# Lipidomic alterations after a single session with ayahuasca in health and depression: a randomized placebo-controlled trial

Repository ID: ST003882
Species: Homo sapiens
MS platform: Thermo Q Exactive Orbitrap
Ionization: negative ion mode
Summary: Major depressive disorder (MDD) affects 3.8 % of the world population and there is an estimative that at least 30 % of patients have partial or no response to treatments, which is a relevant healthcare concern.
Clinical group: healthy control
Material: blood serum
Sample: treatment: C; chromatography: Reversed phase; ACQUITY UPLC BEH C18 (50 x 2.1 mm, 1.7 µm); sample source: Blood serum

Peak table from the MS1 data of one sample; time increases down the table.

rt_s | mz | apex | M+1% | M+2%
257 | 251.148 | 8.5e4 | - | -
257 | 165.019 | 7.7e4 | - | -
257 | 375.166 | 7.6e4 | - | -
258 | 332.884 | 1.1e5 | - | -
259 | 387.202 | 7.3e4 | - | -
259 | 146.960 | 1.5e5 | - | -
259 | 428.337 | 8.4e4 | - | -
260 | 278.001 | 2.9e5 | - | -
260 | 381.280 | 1.1e5 | - | -
260 | 211.931 | 8.8e4 | - | -
260 | 301.165 | 7.9e4 | - | -
260 | 449.275 | 7.1e4 | - | -
260 | 274.962 | 6.9e4 | - | -
260 | 221.800 | 6.9e4 | - | -
261 | 356.977 | 1.1e5 | - | -
262 | 307.993 | 2.5e5 | - | -
262 | 331.264 | 1.0e5 | - | -
262 | 423.260 | 9.4e4 | - | -
262 | 155.108 | 8.9e4 | - | -
262 | 437.276 | 7.9e4 | - | -
262 | 130.095 | 7.4e4 | - | -
262 | 436.859 | 7.4e4 | - | -
262 | 231.087 | 7.1e4 | - | -
262 | 445.255 | 8.3e4 | - | -
262 | 257.239 | 7.5e4 | - | -
263 | 439.237 | 2.5e5 | - | -
263 | 455.214 | 1.1e5 | - | -
263 | 188.972 | 7.0e4 | - | -
264 | 254.907 | 1.0e5 | - | -
264 | 572.805 | 9.6e4 | - | -
264 | 358.951 | 1.1e5 | - | -
264 | 452.278 | 1.1e5 | - | -
265 | 304.964 | 1.3e5 | - | -
265 | 125.900 | 1.2e5 | - | -
265 | 301.078 | 8.4e4 | - | -
266 | 117.056 | 7.8e4 | - | -
266 | 157.035 | 7.1e4 | - | -
267 | 140.974 | 1.1e5 | - | -
267 | 122.033 | 8.7e4 | - | -
267 | 240.945 | 8.6e4 | - | -
267 | 223.798 | 7.8e4 | - | -
267 | 243.160 | 7.3e4 | - | -
267 | 259.155 | 7.2e4 | - | -
268 | 355.011 | 8.5e4 | - | -
268 | 361.187 | 7.4e4 | - | -
269 | 149.061 | 7.3e4 | - | -
270 | 314.873 | 7.6e4 | - | -
270 | 140.972 | 1.3e5 | - | -
270 | 327.254 | 7.1e4 | - | -
271 | 229.144 | 8.8e4 | - | -
271 | 146.918 | 8.2e4 | - | -
271 | 175.097 | 7.6e4 | - | -
272 | 146.960 | 1.7e5 | - | -
272 | 319.034 | 8.5e4 | - | -
272 | 255.124 | 7.6e4 | - | -
272 | 231.943 | 7.0e4 | - | -
272 | 141.011 | 3.0e5 | - | -
272 | 300.081 | 9.5e4 | - | -
272 | 490.250 | 6.9e4 | - | -
272 | 534.820 | 6.8e4 | - | -
274 | 217.090 | 1.1e5 | - | -
274 | 230.028 | 7.6e4 | - | -
274 | 343.176 | 6.8e4 | - | -
275 | 141.063 | 1.0e5 | - | -
275 | 448.846 | 8.1e4 | - | -
275 | 217.021 | 7.6e4 | - | -
276 | 146.972 | 1.4e5 | - | -
276 | 145.098 | 8.7e4 | - | -
277 | 483.263 | 7.1e4 | - | -
278 | 241.181 | 8.0e4 | - | -
278 | 445.243 | 7.4e4 | - | -
278 | 141.026 | 6.9e4 | - | -
278 | 418.913 | 7.8e4 | - | -
279 | 478.294 | 1.1e5 | - | -
280 | 163.040 | 8.0e4 | - | -
280 | 286.951 | 7.6e4 | - | -
280 | 332.884 | 7.5e4 | - | -
280 | 217.108 | 7.1e4 | - | -
281 | 149.061 | 8.7e4 | - | -
281 | 279.039 | 6.8e4 | - | -
281 | 375.275 | 9.6e4 | - | -
281 | 171.066 | 7.8e4 | - | -
281 | 147.013 | 7.5e4 | - | -
282 | 564.344 | 2.0e5 | - | -
282 | 146.972 | 1.7e5 | - | -
282 | 141.061 | 1.3e5 | - | -
283 | 217.087 | 1.3e5 | - | -
283 | 116.080 | 8.2e4 | - | -
283 | 153.092 | 7.0e4 | - | -
283 | 389.076 | 6.9e4 | - | -
283 | 291.007 | 6.8e4 | - | -
284 | 169.017 | 8.7e4 | - | -
286 | 307.264 | 1.7e5 | - | -
286 | 201.077 | 9.3e4 | - | -
286 | 217.108 | 7.5e4 | - | -
286 | 125.900 | 1.0e5 | - | -
287 | 227.092 | 6.8e4 | - | -
288 | 216.989 | 1.4e5 | - | -
288 | 431.229 | 7.8e4 | - | -
289 | 136.863 | 7.6e4 | - | -
